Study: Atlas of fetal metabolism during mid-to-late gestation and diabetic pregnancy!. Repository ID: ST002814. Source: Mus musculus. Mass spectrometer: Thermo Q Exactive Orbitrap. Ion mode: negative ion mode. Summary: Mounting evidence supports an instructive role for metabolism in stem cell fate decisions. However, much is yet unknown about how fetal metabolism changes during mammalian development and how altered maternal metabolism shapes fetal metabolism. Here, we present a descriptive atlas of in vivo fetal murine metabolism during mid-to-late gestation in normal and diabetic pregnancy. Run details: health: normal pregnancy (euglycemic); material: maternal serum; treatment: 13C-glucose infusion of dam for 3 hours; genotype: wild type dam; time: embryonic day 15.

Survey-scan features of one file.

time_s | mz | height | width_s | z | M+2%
511 | 431.0414 | 4.8e4 | 13 | - | -
511 | 368.9833 | 4.7e4 | 12 | - | -
511 | 441.0474 | 4.2e4 | 13 | - | -
511 | 212.0391 | 3.6e4 | 19 | - | -
511 | 152.0449 | 3.5e4 | 32 | - | -
511 | 171.0647 | 3.1e4 | 89 | - | -
511 | 204.0501 | 2.9e4 | 22 | - | -
511 | 134.0345 | 2.6e4 | 22 | - | -
511 | 215.0492 | 2.5e4 | 16 | - | -
511 | 455.0479 | 2.4e4 | 12 | - | -
511 | 408.9896 | 2.0e4 | 22 | - | -
511 | 207.0497 | 1.9e4 | 19 | - | -
514 | 175.0232 | 1.7e5 | 19 | - | -
514 | 260.9976 | 1.1e5 | 16 | - | -
514 | 258.0371 | 1.1e5 | 13 | - | -
514 | 120.0108 | 1.1e5 | 22 | - | -
514 | 210.0271 | 1.1e5 | 13 | - | -
514 | 191.0275 | 8.6e4 | 19 | - | -
514 | 178.0333 | 8.5e4 | 19 | - | -
514 | 553.0736 | 7.7e4 | 16 | - | -
514 | 152.9788 | 7.6e4 | 29 | - | -
514 | 174.0502 | 7.0e4 | 13 | - | -
514 | 129.0334 | 6.3e4 | 29 | - | -
514 | 213.0002 | 5.7e4 | 26 | - | -
514 | 423.0374 | 4.6e4 | 16 | - | -
514 | 80.9633 | 4.6e4 | 58 | - | -
514 | 293.0113 | 3.9e4 | 19 | - | -
514 | 371.9726 | 3.8e4 | 26 | - | -
514 | 544.1701 | 3.7e4 | 19 | - | -
514 | 238.1072 | 2.4e4 | 83 | - | -
514 | 402.1053 | 2.3e4 | 16 | - | -
514 | 192.9714 | 2.2e4 | 13 | - | -
514 | 527.0589 | 2.0e4 | 22 | - | -
517 | 185.0746 | 5.7e5 | 25 | - | -
517 | 135.0282 | 4.3e5 | 45 | 1 | -
517 | 253.0487 | 2.7e5 | 16 | - | -
517 | 352.1442 | 2.2e5 | 25 | - | -
517 | 545.1732 | 2.1e5 | 22 | - | -
517 | 563.1837 | 2.1e5 | 22 | 1 | -
517 | 73.0279 | 1.3e5 | 35 | - | -
517 | 167.0640 | 1.3e5 | 25 | - | -
517 | 260.9919 | 1.1e5 | 16 | - | -
517 | 335.1370 | 1.0e5 | 25 | - | -
517 | 229.0920 | 1.0e5 | 25 | - | -
517 | 120.0276 | 9.7e4 | 13 | - | -
517 | 171.0395 | 7.9e4 | 16 | - | -
517 | 382.9939 | 7.9e4 | 29 | - | -
517 | 316.0330 | 7.6e4 | 25 | - | -
517 | 298.0223 | 7.3e4 | 32 | - | -
517 | 667.2058 | 7.2e4 | 19 | - | -
517 | 147.0221 | 5.4e4 | 22 | - | -
517 | 184.0711 | 4.8e4 | 25 | - | -
517 | 291.1197 | 4.5e4 | 25 | - | -
517 | 129.9915 | 4.4e4 | 13 | - | -
517 | 144.9738 | 3.6e4 | 83 | - | -
517 | 189.0500 | 3.3e4 | 13 | - | -
517 | 178.0703 | 3.3e4 | 22 | - | -
517 | 562.1805 | 3.1e4 | 16 | - | -
517 | 355.1518 | 3.0e4 | 22 | - | -
517 | 94.9890 | 2.8e4 | 41 | - | -
517 | 161.0074 | 2.8e4 | 38 | - | -
520 | 357.1022 | 2.7e5 | 16 | 1 | -
520 | 100.9840 | 2.6e5 | 102 | - | -
520 | 223.0444 | 1.2e5 | 16 | - | -
520 | 375.1293 | 1.1e5 | 19 | - | -
520 | 182.9888 | 1.1e5 | 77 | - | -
520 | 105.0361 | 9.3e4 | 29 | - | -
520 | 189.0026 | 9.0e4 | 16 | - | -
520 | 182.9541 | 8.5e4 | 67 | - | -
520 | 182.9558 | 8.4e4 | 35 | - | -
520 | 183.0297 | 7.8e4 | 69 | - | -
520 | 364.9831 | 7.7e4 | 29 | - | -
520 | 251.0023 | 7.0e4 | 13 | - | -
520 | 123.0467 | 4.4e4 | 29 | - | -
520 | 683.1838 | 4.1e4 | 16 | - | -
520 | 118.0394 | 3.6e4 | 38 | - | -
520 | 689.1875 | 3.4e4 | 16 | - | -
520 | 198.9527 | 3.3e4 | 32 | - | -
520 | 149.0534 | 3.1e4 | 19 | - | -
520 | 274.0015 | 2.5e4 | 13 | - | -
520 | 782.1176 | 2.4e4 | 13 | - | -
520 | 310.9985 | 2.4e4 | 22 | - | -
520 | 260.1061 | 2.3e4 | 13 | - | -
524 | 307.1497 | 3.8e5 | 19 | 1 | 11
524 | 313.1698 | 2.7e5 | 16 | - | -
524 | 398.1284 | 2.3e5 | 16 | 1 | -
524 | 172.9563 | 1.0e5 | 32 | - | -
524 | 259.0117 | 9.9e4 | 26 | - | -
524 | 113.0227 | 6.1e4 | 54 | - | -
524 | 182.8990 | 6.0e4 | 48 | - | -
524 | 294.0817 | 5.9e4 | 13 | - | -
524 | 467.9557 | 5.4e4 | 22 | - | -
524 | 122.9658 | 4.8e4 | 16 | - | -
524 | 167.0560 | 4.7e4 | 89 | - | -
524 | 251.0742 | 4.0e4 | 13 | - | -
524 | 184.9863 | 3.9e4 | 77 | - | -
524 | 238.1263 | 3.1e4 | 89 | - | -
524 | 310.1598 | 3.0e4 | 13 | - | -
524 | 312.1664 | 2.8e4 | 13 | - | -
524 | 140.0700 | 2.5e4 | 61 | - | -
524 | 524.1378 | 2.3e4 | 13 | - | -
524 | 431.0204 | 2.2e4 | 13 | - | -
524 | 189.0390 | 2.2e4 | 13 | - | -
527 | 140.0101 | 6.1e5 | 16 | - | -
527 | 239.0329 | 2.1e5 | 16 | - | -
527 | 145.0306 | 1.0e5 | 13 | - | -
527 | 144.9919 | 8.9e4 | 13 | - | -
527 | 403.0715 | 7.8e4 | 16 | - | -
527 | 460.1512 | 6.4e4 | 20 | - | -
527 | 260.0876 | 5.3e4 | 16 | - | -
527 | 184.9664 | 4.9e4 | 29 | - | -
527 | 184.0598 | 2.1e4 | 19 | - | -
530 | 78.9573 | 4.3e5 | 13 | - | -
530 | 274.1397 | 2.2e5 | 16 | - | -
530 | 451.1240 | 1.8e5 | 13 | - | -
530 | 182.9346 | 1.1e5 | 42 | - | -
530 | 237.9874 | 9.0e4 | 13 | - | -
530 | 196.0439 | 8.0e4 | 23 | - | -
530 | 229.0105 | 7.7e4 | 20 | - | -
530 | 104.0329 | 7.3e4 | 16 | - | -
530 | 199.0539 | 6.9e4 | 23 | - | -
533 | 307.0058 | 3.9e5 | 16 | - | -
533 | 334.8779 | 3.7e5 | 32 | - | -
533 | 288.9954 | 3.6e5 | 16 | - | -
533 | 254.9120 | 3.5e5 | 42 | - | -
533 | 242.9898 | 3.4e5 | 13 | - | -
533 | 210.0063 | 8.2e4 | 13 | - | -
533 | 314.0174 | 6.6e4 | 16 | - | -
533 | 352.8884 | 6.4e4 | 35 | - | -
533 | 217.1178 | 4.9e4 | 13 | - | -
533 | 94.9689 | 2.5e4 | 83 | - | -
533 | 323.0606 | 1.7e4 | 13 | - | -
537 | 96.9583 | 5.8e5 | 13 | - | -
537 | 96.9934 | 5.7e5 | 10 | - | -
537 | 221.0586 | 4.3e5 | 16 | 1 | -
537 | 194.9759 | 3.1e5 | 19 | - | -
537 | 194.9344 | 2.2e5 | 10 | - | -
537 | 96.9551 | 2.0e5 | 16 | - | -
537 | 291.0110 | 1.9e5 | 16 | - | -
537 | 170.9953 | 1.4e5 | 71 | - | -
537 | 333.0577 | 1.0e5 | 16 | - | -
537 | 182.9710 | 8.7e4 | 89 | - | -
537 | 525.9394 | 8.7e4 | 54 | - | -
537 | 176.9592 | 8.2e4 | 16 | - | -
537 | 96.9731 | 8.2e4 | 23 | - | -
537 | 194.9952 | 8.1e4 | 16 | - | -
537 | 319.0352 | 7.9e4 | 13 | - | -
537 | 256.2351 | 6.1e4 | 96 | - | -
537 | 428.8537 | 4.3e4 | 29 | - | -
537 | 386.9706 | 3.2e4 | 23 | - | -
537 | 503.1590 | 2.7e4 | 35 | - | -
537 | 228.2036 | 2.5e4 | 86 | - | -
537 | 88.9863 | 2.1e4 | 32 | - | -
540 | 414.8437 | 6.3e5 | 16 | - | -
540 | 586.8510 | 5.1e5 | 16 | - | -
540 | 136.0221 | 4.9e5 | 10 | - | -
540 | 158.9236 | 4.1e5 | 16 | - | -
540 | 684.8278 | 2.3e5 | 13 | - | -
540 | 178.9385 | 1.9e5 | 13 | - | -
540 | 118.9498 | 1.7e5 | 45 | - | -
540 | 496.8603 | 1.6e5 | 16 | - | -
540 | 238.8928 | 1.4e5 | 16 | - | -
540 | 392.9026 | 1.3e5 | 16 | - | -
540 | 308.0560 | 1.3e5 | 48 | - | -
540 | 412.8674 | 1.2e5 | 26 | - | -
540 | 398.8841 | 1.1e5 | 16 | - | -
540 | 706.8106 | 1.1e5 | 19 | - | -
540 | 198.9162 | 8.2e4 | 42 | - | -
540 | 136.9604 | 7.4e4 | 48 | - | -
540 | 416.8357 | 6.0e4 | 13 | - | -
540 | 73.2306 | 5.4e4 | 13 | - | -
540 | 490.8790 | 5.3e4 | 13 | - | -
540 | 624.7989 | 4.7e4 | 16 | - | -
540 | 180.9505 | 4.6e4 | 48 | - | -
540 | 495.8636 | 3.6e4 | 13 | - | -
540 | 186.1119 | 3.1e4 | 48 | - | -
540 | 158.1251 | 2.4e4 | 80 | - | -
540 | 325.1828 | 2.2e4 | 52 | - | -
540 | 311.1672 | 2.1e4 | 42 | - | -
540 | 200.0016 | 1.9e4 | 39 | - | -
540 | 114.9563 | 1.8e4 | 54 | - | -
543 | 96.9777 | 5.4e5 | 19 | - | -
543 | 96.9426 | 5.3e5 | 23 | - | -
543 | 258.9905 | 5.0e5 | 23 | 1 | -
543 | 140.9156 | 3.9e5 | 16 | - | -
543 | 96.9712 | 3.7e5 | 23 | - | -
543 | 356.9669 | 3.5e5 | 19 | 1 | -
543 | 341.0858 | 3.3e5 | 13 | 1 | -
543 | 96.9925 | 3.3e5 | 23 | - | -
543 | 194.8716 | 2.4e5 | 16 | - | -
543 | 427.0049 | 2.1e5 | 39 | 1 | -
543 | 122.9052 | 1.8e5 | 13 | - | -
543 | 220.8822 | 1.6e5 | 16 | - | -
543 | 96.9721 | 1.4e5 | 19 | - | -
543 | 608.8352 | 1.4e5 | 23 | - | -
543 | 510.8423 | 1.3e5 | 26 | 1 | -
543 | 318.8589 | 1.3e5 | 16 | - | -
543 | 277.0318 | 1.1e5 | 16 | - | -
543 | 117.0081 | 1.1e5 | 10 | - | -
543 | 133.0262 | 1.0e5 | 23 | - | -
543 | 292.7871 | 9.8e4 | 16 | - | -
543 | 439.0624 | 8.4e4 | 16 | - | -
543 | 401.0671 | 7.9e4 | 16 | - | -
543 | 407.0874 | 7.1e4 | 16 | - | -
543 | 336.8690 | 7.0e4 | 13 | - | -
543 | 176.8708 | 6.0e4 | 16 | - | -
543 | 804.7831 | 5.8e4 | 16 | - | -
543 | 78.9386 | 5.3e4 | 26 | - | -
543 | 467.0891 | 5.3e4 | 19 | - | -
543 | 177.0023 | 4.1e4 | 29 | - | -
543 | 585.0110 | 3.6e4 | 19 | - | -
543 | 112.9839 | 3.1e4 | 89 | - | -
543 | 456.9588 | 2.9e4 | 16 | - | -
543 | 131.0696 | 2.1e4 | 58 | - | -
543 | 269.2474 | 1.6e4 | 42 | - | -
546 | 412.8801 | 5.6e5 | 29 | - | -
546 | 133.0524 | 4.7e5 | 19 | - | -
546 | 288.0112 | 4.0e5 | 16 | 1 | -
546 | 358.9825 | 4.0e5 | 19 | 1 | -
546 | 510.8586 | 2.3e5 | 23 | - | -
546 | 385.9876 | 2.2e5 | 16 | - | -
546 | 163.0231 | 1.3e5 | 23 | - | -
546 | 328.9728 | 1.2e5 | 19 | - | -
546 | 134.0562 | 9.4e4 | 16 | - | -
546 | 194.9129 | 9.2e4 | 16 | - | -
546 | 172.0234 | 6.4e4 | 19 | - | -
546 | 233.9996 | 5.2e4 | 16 | - | -
546 | 259.0209 | 4.8e4 | 26 | - | -
546 | 424.0470 | 3.9e4 | 16 | - | -
546 | 135.0601 | 3.8e4 | 13 | - | -
546 | 526.8301 | 3.0e4 | 26 | - | -
546 | 818.9105 | 2.7e4 | 23 | - | -
546 | 205.1583 | 2.3e4 | 80 | - | -
546 | 250.1436 | 2.2e4 | 54 | - | -
550 | 230.9955 | 4.2e5 | 22 | - | -
550 | 275.0204 | 4.0e5 | 13 | - | -
550 | 238.9755 | 2.2e5 | 13 | - | -
550 | 276.0236 | 1.5e5 | 13 | - | -
550 | 510.9913 | 1.4e5 | 35 | - | -
550 | 274.0241 | 1.0e5 | 13 | - | -
550 | 115.0152 | 7.5e4 | 16 | - | -
550 | 534.8015 | 7.5e4 | 29 | - | -
550 | 72.9914 | 6.8e4 | 23 | - | -
550 | 632.7791 | 6.4e4 | 26 | - | -
550 | 504.0088 | 5.9e4 | 32 | - | -
550 | 236.9012 | 5.9e4 | 39 | - | -
550 | 317.1450 | 5.7e4 | 13 | - | -
550 | 720.9344 | 5.4e4 | 23 | - | -
550 | 802.9337 | 3.9e4 | 26 | - | -
550 | 146.0442 | 3.9e4 | 13 | - | -
550 | 171.1011 | 3.3e4 | 89 | - | -
550 | 103.0132 | 2.9e4 | 86 | - | -
550 | 94.9890 | 2.2e4 | 35 | - | -
550 | 293.1745 | 2.2e4 | 32 | - | -
550 | 127.0748 | 1.8e4 | 22 | - | -
553 | 132.9941 | 4.5e5 | 16 | - | -
553 | 133.0084 | 4.3e5 | 13 | - | -
553 | 71.0122 | 3.9e5 | 16 | - | -
553 | 314.9038 | 3.3e5 | 35 | - | -
553 | 118.0120 | 2.2e5 | 13 | - | -
553 | 132.9913 | 2.0e5 | 13 | - | -
553 | 704.9569 | 1.6e5 | 19 | 1 | -
553 | 133.9994 | 1.4e5 | 13 | - | -
553 | 133.0051 | 1.3e5 | 19 | - | -
553 | 133.9745 | 1.3e5 | 16 | - | -
553 | 133.0209 | 1.1e5 | 16 | - | -
553 | 134.0105 | 9.5e4 | 13 | - | -
553 | 524.9812 | 9.1e4 | 35 | - | -
553 | 295.0036 | 8.1e4 | 45 | - | -
553 | 129.9985 | 6.6e4 | 19 | - | -
553 | 252.9718 | 5.8e4 | 13 | - | -
553 | 134.9774 | 5.7e4 | 16 | - | -
553 | 137.0238 | 5.7e4 | 29 | - | -
553 | 530.9519 | 5.5e4 | 22 | - | -
553 | 622.9579 | 4.3e4 | 35 | - | -
553 | 133.9945 | 4.0e4 | 13 | - | -
553 | 630.8152 | 3.2e4 | 26 | - | -
553 | 145.1217 | 3.1e4 | 83 | - | -
553 | 374.9457 | 3.0e4 | 16 | - | -
553 | 107.0485 | 2.6e4 | 32 | - | -
556 | 133.0305 | 4.6e5 | 22 | - | -
556 | 606.9804 | 2.2e5 | 29 | 1 | 19
556 | 553.0953 | 7.6e4 | 16 | - | -
556 | 505.9853 | 6.4e4 | 16 | - | -
556 | 726.9395 | 5.8e4 | 22 | - | -
556 | 273.0392 | 5.7e4 | 16 | - | -
556 | 351.1181 | 5.5e4 | 19 | - | -
556 | 272.9460 | 5.3e4 | 13 | - | -
556 | 454.8362 | 4.6e4 | 19 | - | -
556 | 316.9527 | 3.5e4 | 13 | - | -
556 | 406.0321 | 3.3e4 | 42 | - | -
556 | 532.8389 | 3.3e4 | 32 | - | -
556 | 308.9670 | 3.3e4 | 13 | - | -
556 | 276.9694 | 3.1e4 | 25 | - | -
556 | 291.2099 | 3.0e4 | 13 | - | -
556 | 546.9617 | 3.0e4 | 22 | - | -
556 | 644.9387 | 2.5e4 | 19 | - | -
556 | 249.1483 | 2.4e4 | 80 | - | -
556 | 185.1532 | 2.0e4 | 48 | - | -
556 | 155.1062 | 1.9e4 | 22 | - | -
556 | 378.8846 | 1.9e4 | 13 | - | -
559 | 509.0036 | 2.7e5 | 35 | 1 | -
559 | 216.9268 | 2.5e5 | 45 | - | -
559 | 628.9633 | 7.5e4 | 25 | - | -
559 | 105.0176 | 6.4e4 | 58 | - | -
559 | 233.1533 | 5.4e4 | 93 | - | -
559 | 80.9636 | 4.5e4 | 45 | - | -
559 | 434.8618 | 4.2e4 | 22 | - | -
559 | 336.8859 | 4.0e4 | 22 | - | -
559 | 184.8926 | 3.7e4 | 80 | - | -
559 | 236.9865 | 3.3e4 | 19 | - | -
559 | 349.0202 | 2.9e4 | 13 | - | -
559 | 356.8599 | 2.8e4 | 22 | - | -
559 | 232.9009 | 2.7e4 | 42 | - | -
562 | 174.9453 | 2.1e5 | 51 | - | -
562 | 304.9900 | 2.0e5 | 19 | - | -
562 | 341.1755 | 1.2e5 | 16 | - | -
562 | 530.9858 | 1.1e5 | 25 | 1 | -
562 | 405.1258 | 9.2e4 | 19 | - | -
562 | 135.0452 | 8.4e4 | 25 | - | -
562 | 346.9913 | 7.7e4 | 25 | - | -
562 | 469.0269 | 7.2e4 | 19 | - | -
562 | 189.0499 | 3.7e4 | 13 | - | -
562 | 149.0073 | 3.6e4 | 13 | - | -
562 | 467.0112 | 3.5e4 | 13 | - | -
562 | 348.9965 | 3.3e4 | 25 | - | -
562 | 272.9227 | 2.7e4 | 22 | - | -
562 | 314.8785 | 2.4e4 | 22 | - | -
562 | 238.9090 | 2.4e4 | 19 | - | -
562 | 244.9748 | 2.1e4 | 16 | - | -
562 | 741.0646 | 2.0e4 | 19 | - | -
565 | 313.1698 | 4.4e5 | 16 | - | -
565 | 261.0715 | 2.2e5 | 19 | - | -
565 | 335.1557 | 1.7e5 | 16 | 1 | -
565 | 135.0109 | 1.4e5 | 16 | - | -
565 | 293.1341 | 1.2e5 | 19 | 1 | -
565 | 346.9459 | 1.1e5 | 16 | - | -
565 | 299.1542 | 9.2e4 | 19 | - | -
565 | 182.9542 | 8.7e4 | 32 | - | -
565 | 359.0480 | 8.6e4 | 22 | - | -
565 | 161.0074 | 8.6e4 | 16 | - | -
565 | 206.9820 | 7.6e4 | 16 | - | -
565 | 328.9357 | 7.4e4 | 16 | - | -
565 | 135.0328 | 6.6e4 | 16 | - | -
565 | 310.1599 | 5.9e4 | 13 | - | -
565 | 411.1461 | 5.8e4 | 16 | - | -
565 | 187.1071 | 4.5e4 | 13 | - | -
565 | 184.9510 | 3.2e4 | 80 | - | -
565 | 312.1661 | 3.0e4 | 16 | - | -
565 | 426.9116 | 2.9e4 | 13 | - | -
565 | 74.0232 | 2.8e4 | 64 | - | -
565 | 193.0248 | 2.7e4 | 19 | - | -
565 | 391.1106 | 2.6e4 | 13 | - | -
565 | 824.0649 | 2.6e4 | 25 | - | -
565 | 159.0646 | 1.6e4 | 19 | - | -
569 | 415.0346 | 3.8e5 | 16 | 1 | -
569 | 203.1022 | 2.5e5 | 13 | - | -
569 | 423.0204 | 1.4e5 | 16 | - | -
569 | 258.9767 | 1.3e5 | 13 | - | -
569 | 289.1140 | 1.2e5 | 16 | - | -
569 | 183.0278 | 1.1e5 | 38 | - | -
569 | 326.9717 | 5.6e4 | 16 | - | -
569 | 361.0066 | 5.5e4 | 13 | - | -
569 | 313.1981 | 4.9e4 | 19 | - | -
569 | 217.9749 | 4.6e4 | 16 | - | -
569 | 228.9953 | 4.5e4 | 13 | - | -
569 | 521.0717 | 4.4e4 | 13 | - | -
569 | 210.0234 | 4.3e4 | 25 | - | -
569 | 139.0415 | 4.2e4 | 19 | - | -
569 | 390.9524 | 4.2e4 | 16 | - | -
569 | 364.9567 | 3.9e4 | 13 | - | -
569 | 128.9836 | 3.9e4 | 13 | - | -
569 | 185.0259 | 3.8e4 | 83 | - | -
569 | 138.0382 | 3.5e4 | 16 | - | -
569 | 213.0332 | 3.4e4 | 16 | - | -
569 | 422.0242 | 3.3e4 | 13 | - | -
569 | 619.0486 | 3.0e4 | 13 | - | -
569 | 182.9734 | 3.0e4 | 19 | - | -
569 | 356.0053 | 2.9e4 | 16 | - | -
569 | 312.9766 | 2.0e4 | 19 | - | -
569 | 379.0169 | 2.0e4 | 13 | - | -
572 | 152.9845 | 4.4e5 | 16 | - | -
572 | 335.0332 | 1.6e5 | 19 | 1 | -
572 | 433.0091 | 1.5e5 | 22 | 1 | -
572 | 135.0123 | 9.0e4 | 22 | - | -
572 | 627.1099 | 8.9e4 | 16 | 1 | 32
572 | 223.0444 | 7.9e4 | 16 | - | -
572 | 135.0339 | 7.6e4 | 19 | - | -
572 | 182.9952 | 7.3e4 | 51 | - | -
572 | 543.0193 | 5.9e4 | 16 | - | -
572 | 388.9642 | 5.9e4 | 16 | - | -
572 | 313.1113 | 5.5e4 | 32 | - | -
572 | 313.0706 | 4.8e4 | 16 | - | -
572 | 726.0893 | 4.1e4 | 19 | - | -
572 | 135.0073 | 3.9e4 | 16 | - | -
572 | 207.0216 | 3.7e4 | 16 | - | -
572 | 88.9863 | 3.5e4 | 22 | - | -
572 | 727.0834 | 3.5e4 | 13 | - | -
572 | 182.9291 | 3.4e4 | 25 | - | -
572 | 94.9913 | 3.2e4 | 89 | - | -
